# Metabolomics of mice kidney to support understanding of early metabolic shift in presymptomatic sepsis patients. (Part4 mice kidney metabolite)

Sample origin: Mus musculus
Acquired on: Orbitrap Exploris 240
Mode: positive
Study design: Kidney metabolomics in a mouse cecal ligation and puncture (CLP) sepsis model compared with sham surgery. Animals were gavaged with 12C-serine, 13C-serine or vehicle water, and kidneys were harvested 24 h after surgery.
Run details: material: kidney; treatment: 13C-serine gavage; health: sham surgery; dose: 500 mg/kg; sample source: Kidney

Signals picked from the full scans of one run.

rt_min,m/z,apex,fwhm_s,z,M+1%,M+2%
6.00,255.132,9.5e5,3,-,-,-
6.00,462.238,8.6e5,3,-,-,-
6.00,256.175,7.5e5,3,-,-,-
6.00,133.086,5.8e5,3,-,-,-
6.00,446.243,3.9e5,3,2,45,-
6.00,215.139,3.0e5,3,-,-,-
6.00,120.065,2.6e5,3,-,-,-
6.00,503.830,1.9e5,3,-,-,-
6.00,330.202,1.8e5,3,-,-,-
6.01,274.213,1.6e6,3,-,-,-
6.01,538.811,7.6e5,3,-,-,-
6.01,364.755,7.6e5,3,-,-,-
6.01,359.229,7.0e5,3,-,-,-
6.01,251.106,6.9e5,3,-,-,-
6.01,381.211,3.3e5,3,-,-,-
6.01,533.258,2.5e5,3,-,-,-
6.01,177.112,2.0e5,3,-,-,-
6.02,219.134,1.4e6,3,-,-,-
6.02,267.134,1.1e6,3,-,-,-
6.02,317.179,9.1e5,3,3,42,-
6.02,304.187,5.3e5,5,-,-,-
6.02,351.243,5.1e5,3,3,47,-
6.02,241.116,3.9e5,3,-,-,-
6.02,229.118,3.6e5,3,-,-,-
6.02,326.169,3.5e5,5,-,-,-
6.02,269.111,3.5e5,3,-,-,-
6.02,201.123,2.5e5,4,-,-,-
6.02,401.287,2.4e5,5,-,-,-
6.02,719.049,1.9e5,3,3,125,-
6.02,289.116,1.8e5,3,-,-,-
6.03,302.207,9.0e5,3,-,-,-
6.03,581.870,6.0e5,3,-,-,-
6.03,221.095,4.1e5,2,-,-,-
6.03,677.012,3.6e5,3,3,73,-
6.03,648.689,3.2e5,3,-,-,-
6.03,496.275,3.0e5,3,-,-,-
6.03,455.741,2.8e5,3,2,50,-
6.03,757.384,2.8e5,3,-,-,-
6.03,171.113,2.8e5,3,-,-,-
6.03,505.259,2.7e5,3,3,79,-
